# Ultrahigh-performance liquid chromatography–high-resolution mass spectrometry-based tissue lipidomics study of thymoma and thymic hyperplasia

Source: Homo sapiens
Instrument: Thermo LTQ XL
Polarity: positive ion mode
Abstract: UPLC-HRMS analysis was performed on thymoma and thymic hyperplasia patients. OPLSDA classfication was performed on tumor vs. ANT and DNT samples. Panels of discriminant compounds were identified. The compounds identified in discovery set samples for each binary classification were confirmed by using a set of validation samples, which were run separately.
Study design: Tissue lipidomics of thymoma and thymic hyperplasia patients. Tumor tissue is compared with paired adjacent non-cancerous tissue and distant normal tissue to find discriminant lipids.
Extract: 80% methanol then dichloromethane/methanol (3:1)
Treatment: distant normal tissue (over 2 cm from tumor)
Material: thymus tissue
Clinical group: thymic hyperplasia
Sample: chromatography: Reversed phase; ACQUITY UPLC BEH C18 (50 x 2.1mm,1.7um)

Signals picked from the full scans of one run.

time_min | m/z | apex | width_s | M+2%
7.61 | 744.542 | 2.7e4 | 24 | -
7.61 | 768.656 | 1.5e4 | 10 | -
7.61 | 768.539 | 1.4e4 | 16 | -
7.61 | 192.150 | 9.9e3 | 21 | -
7.61 | 604.511 | 9.7e3 | 22 | -
7.61 | 604.489 | 8.6e3 | 10 | -
7.61 | 198.351 | 8.5e3 | 22 | -
7.63 | 718.576 | 5.7e4 | 31 | -
7.63 | 768.669 | 1.3e4 | 9 | -
7.63 | 758.517 | 1.1e4 | 19 | -
7.64 | 768.566 | 3.4e4 | 7 | -
7.64 | 724.595 | 1.9e4 | 8 | -
7.64 | 724.470 | 1.9e4 | 11 | -
7.64 | 724.624 | 1.2e4 | 5 | -
7.64 | 724.433 | 1.2e4 | 12 | -
7.64 | 810.536 | 1.2e4 | 14 | -
7.64 | 758.645 | 1.1e4 | 14 | -
7.64 | 768.682 | 9.7e3 | 9 | -
7.64 | 724.417 | 8.9e3 | 9 | -
7.66 | 768.627 | 2.6e4 | 12 | -
7.66 | 603.490 | 1.5e4 | 14 | -
7.66 | 214.090 | 1.0e4 | 18 | -
7.67 | 746.509 | 2.4e4 | 10 | -
7.67 | 181.135 | 1.6e4 | 12 | -
7.67 | 706.516 | 1.3e4 | 10 | -
7.67 | 887.564 | 1.2e4 | 13 | -
7.67 | 822.625 | 9.6e3 | 21 | -
7.67 | 758.487 | 8.6e3 | 5 | -
7.67 | 429.371 | 8.4e3 | 15 | -
7.67 | 280.264 | 8.2e3 | 32 | -
7.67 | 114.066 | 7.8e3 | 5 | -
7.69 | 792.552 | 4.0e4 | 13 | -
7.69 | 837.604 | 2.3e4 | 9 | -
7.69 | 759.601 | 1.5e4 | 11 | -
7.69 | 760.595 | 1.3e4 | 5 | -
7.69 | 338.334 | 8.5e3 | 15 | -
7.70 | 820.620 | 7.0e4 | 23 | -
7.70 | 798.599 | 5.5e4 | 17 | -
7.70 | 724.555 | 5.4e4 | 12 | -
7.70 | 775.593 | 1.9e4 | 14 | -
7.70 | 758.527 | 1.3e4 | 10 | -
7.70 | 966.215 | 1.2e4 | 12 | -
7.70 | 603.508 | 1.1e4 | 11 | -
7.70 | 854.575 | 8.5e3 | 14 | -
7.70 | 772.539 | 8.5e3 | 5 | -
7.70 | 336.326 | 8.4e3 | 18 | -
7.70 | 238.095 | 8.2e3 | 15 | -
7.72 | 724.488 | 2.8e4 | 9 | -
7.72 | 724.588 | 2.4e4 | 12 | -
7.72 | 548.539 | 1.3e4 | 11 | -
7.72 | 724.623 | 1.3e4 | 7 | -
7.72 | 758.632 | 1.2e4 | 9 | -
7.72 | 840.494 | 1.0e4 | 12 | -
7.72 | 788.589 | 9.9e3 | 15 | -
7.72 | 772.551 | 9.9e3 | 14 | -
7.72 | 750.498 | 8.9e3 | 4 | -
7.72 | 356.316 | 8.0e3 | 20 | -
7.73 | 674.512 | 4.2e4 | 10 | -
7.73 | 386.354 | 2.9e4 | 34 | -
7.73 | 724.612 | 1.4e4 | 13 | -
7.73 | 742.659 | 1.0e4 | 13 | -
7.73 | 772.519 | 9.3e3 | 8 | -
7.73 | 758.465 | 7.8e3 | 5 | -
7.75 | 780.588 | 4.2e4 | 12 | -
7.76 | 198.269 | 3.2e4 | 13 | -
7.76 | 744.550 | 2.4e4 | 7 | -
7.76 | 238.144 | 1.9e4 | 44 | -
7.76 | 771.628 | 1.8e4 | 5 | -
7.76 | 742.511 | 1.7e4 | 10 | -
7.76 | 732.528 | 1.1e4 | 10 | -
7.76 | 773.524 | 9.7e3 | 13 | -
7.78 | 768.557 | 6.8e4 | 13 | -
7.78 | 821.623 | 2.9e4 | 24 | -
7.78 | 810.578 | 1.0e4 | 12 | -
7.78 | 736.544 | 9.6e3 | 9 | -
7.78 | 607.379 | 9.4e3 | 7 | -
7.79 | 582.509 | 4.1e4 | 11 | -
7.79 | 742.616 | 2.9e4 | 15 | -
7.79 | 189.102 | 2.5e4 | 26 | -
7.79 | 658.539 | 1.9e4 | 13 | -
7.79 | 1046.791 | 1.6e4 | 18 | 34
7.79 | 103.131 | 1.5e4 | 26 | -
7.79 | 780.529 | 1.1e4 | 17 | -
7.79 | 966.226 | 9.9e3 | 14 | -
7.79 | 330.336 | 9.5e3 | 28 | -
7.81 | 744.557 | 3.4e4 | 16 | -
7.81 | 754.537 | 2.6e4 | 13 | -
7.81 | 862.630 | 1.6e4 | 25 | -
7.82 | 750.523 | 3.2e4 | 16 | -
7.82 | 200.151 | 2.0e4 | 5 | -
7.82 | 742.523 | 1.6e4 | 14 | -
7.82 | 800.601 | 1.4e4 | 8 | -
7.82 | 339.345 | 1.3e4 | 31 | -
7.82 | 186.150 | 9.1e3 | 15 | -
7.84 | 100.512 | 4.2e4 | 38 | -
7.84 | 750.575 | 2.3e4 | 19 | -
7.84 | 770.557 | 1.1e4 | 24 | -
7.84 | 750.605 | 9.5e3 | 15 | -
7.84 | 603.499 | 8.1e3 | 9 | -
7.86 | 200.150 | 1.9e4 | 12 | -
